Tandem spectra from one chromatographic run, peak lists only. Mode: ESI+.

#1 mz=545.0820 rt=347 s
short (0-5%): 241.108
medium (5-20%): 173.961 174.970 185.961 190.032 197.960 203.972 215.971 219.889 235.977 258.993 277.002 289.003 292.023 396.018 426.756 526.342
tall (20-100%): 123.044 233.982 246.993 275.993 294.003

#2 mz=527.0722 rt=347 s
short (0-5%): 98.935 134.901 153.894
medium (5-20%): 123.044 215.971 233.982 271.997 277.001 290.008 311.993 430.125
tall (20-100%): 188.070 275.993 378.024

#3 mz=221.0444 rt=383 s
medium (5-20%): 120.081 132.044 176.070 182.002 191.859
tall (20-100%): 130.065 148.075 158.059

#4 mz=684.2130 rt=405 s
short (0-5%): 109.027 447.377
medium (5-20%): 123.044 165.055 206.081 291.086
tall (20-100%): 147.044 164.070

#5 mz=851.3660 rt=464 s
short (0-5%): 242.041 507.391 727.813
medium (5-20%): 173.132 191.142
tall (20-100%): 203.052 393.189 437.179

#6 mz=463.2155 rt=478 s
short (0-5%): 121.076 239.771
medium (5-20%): 121.028 308.126
tall (20-100%): 463.216

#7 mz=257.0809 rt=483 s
short (0-5%): 99.924 125.926 155.083
medium (5-20%): 125.937 185.061 213.054 229.087
tall (20-100%): 239.071 257.083

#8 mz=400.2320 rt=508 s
short (0-5%): 204.216 307.095 343.118
medium (5-20%): 189.123 199.180 213.160 255.065 315.087 330.110
tall (20-100%): 86.096 185.165 269.081

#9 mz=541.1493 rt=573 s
short (0-5%): 113.860 241.086 275.197 295.060 406.109
medium (5-20%): 121.027 252.078 267.066 269.080 271.060 373.070 375.086 389.101 405.096 415.117 509.123
tall (20-100%): 268.072 285.075 295.096 374.078 541.148

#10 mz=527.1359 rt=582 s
short (0-5%): 85.901 86.909 195.783 259.915 389.101 443.701
medium (5-20%): 271.061 293.080 357.116 383.093 401.105 424.289 491.119 509.208
tall (20-100%): 255.065 281.081 384.099 509.126

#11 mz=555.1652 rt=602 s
short (0-5%): 255.064 282.089 285.076
medium (5-20%): 121.028 252.078 267.065 373.070 387.087 389.102 403.117 415.118 419.112
tall (20-100%): 268.073 269.081 295.097 299.091 388.095 523.139 555.165

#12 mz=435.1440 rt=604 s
medium (5-20%): 131.085 153.055 273.074 321.113 361.107
tall (20-100%): 435.144

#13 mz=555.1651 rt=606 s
short (0-5%): 252.077 282.088 285.076 295.059 373.070 403.117 493.243
medium (5-20%): 121.028 267.065 387.087 389.102 415.117 419.112 523.140
tall (20-100%): 268.073 269.081 295.096 299.091 388.094 555.165

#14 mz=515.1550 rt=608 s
short (0-5%): 132.018
medium (5-20%): 121.861 145.028 191.144 291.737 299.232 353.231 441.207 471.220
tall (20-100%): 177.054

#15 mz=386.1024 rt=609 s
short (0-5%): 331.095
medium (5-20%): 264.066
tall (20-100%): 292.060 359.091 386.102

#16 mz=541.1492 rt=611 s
short (0-5%): 121.028 388.094 405.097
medium (5-20%): 255.065 415.118 523.137
tall (20-100%): 269.081 295.097 383.091 398.115

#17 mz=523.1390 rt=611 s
short (0-5%): 85.107 121.028 146.172 199.149 403.086 462.735 518.625
medium (5-20%): 257.189
tall (20-100%): 255.065 269.080 383.091 398.115

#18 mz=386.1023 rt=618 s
short (0-5%): 239.071 264.065 292.098 331.097
tall (20-100%): 292.060 359.091 386.102

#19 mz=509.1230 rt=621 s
short (0-5%): 107.085 139.038 149.096 191.142 209.153 265.071 309.699 371.092
medium (5-20%): 121.028 271.061 389.105
tall (20-100%): 255.065 383.092 384.100 509.126

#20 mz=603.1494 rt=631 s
short (0-5%): 295.095 421.128 447.114
medium (5-20%): 285.075 299.092 327.086 405.095 419.114
tall (20-100%): 121.028

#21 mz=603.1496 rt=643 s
short (0-5%): 135.116 136.115 164.030 190.200 206.935 269.080 298.008 301.072 303.086 405.158 409.789
medium (5-20%): 267.065 363.088 391.081 406.104 415.118
tall (20-100%): 121.028 285.076 295.096 405.097 541.149

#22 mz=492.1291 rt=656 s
short (0-5%): 114.096 187.070 255.799 389.275 431.082 443.831
medium (5-20%): 208.060 238.071
tall (20-100%): 226.071 255.065 267.065

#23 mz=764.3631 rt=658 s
short (0-5%): 95.085 224.112 225.093 231.212 249.221 299.143 309.189 325.218 343.134 353.213 409.251
medium (5-20%): 231.043 277.216 295.227 326.214 335.205 345.148 527.280
tall (20-100%): 242.121 344.140 352.230 455.257

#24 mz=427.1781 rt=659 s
short (0-5%): 96.958 173.096 187.193 213.127 249.167 255.064 268.073 269.189 283.205 293.083 293.187 363.158
medium (5-20%): 133.101 267.175 285.185 311.199 373.139 409.227
tall (20-100%): 267.065 391.154 409.164

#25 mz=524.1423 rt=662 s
short (0-5%): 127.032 129.028 147.039 255.065 256.068 286.080 404.083 421.249 480.120
medium (5-20%): 145.042 186.105 269.081 270.085 384.098 385.104 480.315 524.144
tall (20-100%): 185.098

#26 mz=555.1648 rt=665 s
medium (5-20%): 281.080 295.098 309.109 383.098 392.267 435.105 537.138
tall (20-100%): 121.028 135.044 255.065 269.081 397.108 412.131 419.077 429.136

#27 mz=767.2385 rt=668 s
short (0-5%): 131.857 346.839
medium (5-20%): 91.957 145.086 543.293 605.292
tall (20-100%): 287.055

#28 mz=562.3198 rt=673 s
short (0-5%): 139.036 236.073 237.081 472.285 480.295 482.309 500.319 508.292
medium (5-20%): 526.298 544.309
tall (20-100%): 562.320

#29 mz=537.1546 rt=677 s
short (0-5%): 109.101 137.059 269.032 345.073 387.085 398.054 398.176 402.107
medium (5-20%): 417.097
tall (20-100%): 269.080 383.091 398.114

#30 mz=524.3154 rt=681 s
short (0-5%): 139.111 161.131 184.091 231.209 241.194 255.062 283.147 311.142 311.357 384.090
medium (5-20%): 186.105 249.222 277.216 295.226 404.085
tall (20-100%): 127.032 145.042 185.098 421.252 480.326

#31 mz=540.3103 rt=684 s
short (0-5%): 107.085 121.101 137.095 161.132 169.067 183.082 184.091 231.210 234.162 496.403
medium (5-20%): 118.086 202.100 249.222 277.216 295.227 437.247
tall (20-100%): 143.027 168.059 201.093 463.287 478.310 496.320

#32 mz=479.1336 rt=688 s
short (0-5%): 324.895
medium (5-20%): 236.740 293.339 347.106 386.077
tall (20-100%): 121.028 401.103 429.098

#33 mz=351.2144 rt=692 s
medium (5-20%): 82.895 90.434 96.541 170.529 173.498 216.407 333.198
tall (20-100%): 173.517 351.214

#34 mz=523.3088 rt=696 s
short (0-5%): 118.899 173.133 175.148 189.163 199.149 255.067 362.138 383.091 384.098 385.103 387.144 466.115
medium (5-20%): 203.143 207.173 269.080 371.092 398.114
tall (20-100%): 387.087 425.341

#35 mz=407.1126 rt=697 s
short (0-5%): 208.125 279.927
medium (5-20%): 255.065 267.065
tall (20-100%): 407.112

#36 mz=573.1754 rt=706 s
short (0-5%): 294.369
medium (5-20%): 177.054 280.072 297.075 317.103
tall (20-100%): 121.028 269.081 419.113

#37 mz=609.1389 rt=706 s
short (0-5%): 489.116 522.117
medium (5-20%): 121.028 457.100
tall (20-100%): 337.071 369.097

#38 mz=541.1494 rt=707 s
short (0-5%): 217.122 405.098
medium (5-20%): 121.028 401.102 523.137
tall (20-100%): 255.065 269.081 281.081 383.091 384.099

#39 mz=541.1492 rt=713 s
short (0-5%): 281.081 285.076 421.128 523.139
medium (5-20%): 269.081 415.118
tall (20-100%): 121.028 255.065 295.096

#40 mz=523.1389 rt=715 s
short (0-5%): 269.048 383.036 384.099 388.093 397.109 398.055 398.176
tall (20-100%): 255.065 269.081 383.091 398.114 523.138

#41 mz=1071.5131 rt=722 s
short (0-5%): 102.880 254.057 362.354 443.243 528.415 545.137
medium (5-20%): 299.198 461.252 503.338
tall (20-100%): 503.262 547.252

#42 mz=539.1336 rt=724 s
medium (5-20%): 121.028 194.190 269.080 300.190 465.482
tall (20-100%): 255.066 285.076 399.086 400.094 539.133

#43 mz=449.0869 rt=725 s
short (0-5%): 267.032 295.057
medium (5-20%): 431.075
tall (20-100%): 255.065 267.065 449.087

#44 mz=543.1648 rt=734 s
medium (5-20%): 407.113
tall (20-100%): 255.065 281.081 417.133

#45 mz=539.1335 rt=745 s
short (0-5%): 118.872 147.862 204.183 290.913
medium (5-20%): 121.028 269.080 299.092 306.280 401.063
tall (20-100%): 255.065 285.075 399.086 400.094 539.134

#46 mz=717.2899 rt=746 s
short (0-5%): 90.004
medium (5-20%): 343.097 345.110 387.160 469.796 473.196 561.284 575.238 680.254
tall (20-100%): 415.190 543.274 673.301 717.289

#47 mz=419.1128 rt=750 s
medium (5-20%): 121.028 149.023 374.242
tall (20-100%): 299.091

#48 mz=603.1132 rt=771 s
short (0-5%): 405.897
medium (5-20%): 270.169 301.036 431.891 445.037 504.142 549.341
tall (20-100%): 153.018

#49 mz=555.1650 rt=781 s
short (0-5%): 153.054 311.090 339.086 399.778
medium (5-20%): 135.044 255.066 267.066 269.048 415.115
tall (20-100%): 121.028 269.081 295.096 435.071

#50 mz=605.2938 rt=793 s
short (0-5%): 115.851 147.044 173.065 271.758 480.001
tall (20-100%): 605.293

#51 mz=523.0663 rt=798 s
short (0-5%): 121.028 130.831 162.013 180.057 243.214 255.065 258.786 375.049 427.083 468.252
medium (5-20%): 374.043 384.098
tall (20-100%): 269.080 383.090 523.065

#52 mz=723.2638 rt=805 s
medium (5-20%): 90.072 151.991 255.861 321.111 458.446 550.905 619.244
tall (20-100%): 320.104 457.200 475.213 637.265 679.275

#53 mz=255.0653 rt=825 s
short (0-5%): 88.215 89.173 89.404 98.535 227.072
medium (5-20%): 173.500 173.519
tall (20-100%): 255.065

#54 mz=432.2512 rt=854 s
tall (20-100%): 82.217 86.525 107.581 173.500 173.517 331.132

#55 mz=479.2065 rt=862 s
short (0-5%): 293.082
medium (5-20%): 173.507
tall (20-100%): 435.180 479.207

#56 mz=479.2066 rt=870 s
short (0-5%): 87.379 127.218 155.344 155.710 190.420
tall (20-100%): 173.505 435.180 479.207

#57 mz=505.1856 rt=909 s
short (0-5%): 84.873
medium (5-20%): 321.075 345.764 418.996 432.348 487.180
tall (20-100%): 505.187

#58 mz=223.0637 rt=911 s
medium (5-20%): 84.364 111.037 159.218 173.525
tall (20-100%): 173.494 173.511 209.012

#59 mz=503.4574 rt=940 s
short (0-5%): 81.069 110.059 402.373
tall (20-100%): 123.116 364.321 430.368 503.458

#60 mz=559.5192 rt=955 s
medium (5-20%): 95.086 263.236 412.206
tall (20-100%): 123.116 420.384 486.431 559.519

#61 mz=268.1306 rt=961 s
medium (5-20%): 90.200 125.147 148.512
tall (20-100%): 173.504 226.062 254.057

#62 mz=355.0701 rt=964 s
short (0-5%): 109.101 265.890
medium (5-20%): 267.000 303.020
tall (20-100%): 91.057 268.978 285.009

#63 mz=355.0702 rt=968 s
short (0-5%): 214.874 285.045 308.900
medium (5-20%): 266.999 303.021
tall (20-100%): 91.057 268.977 285.010

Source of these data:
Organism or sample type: Sorghum bicolor
Mass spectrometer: Orbitrap Fusion
Run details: material: root; method: HSS T3 reversed-phase LC, positive ESI, Orbitrap Fusion; strain: accession PI56
Title: Sorghum Root Metabolomics
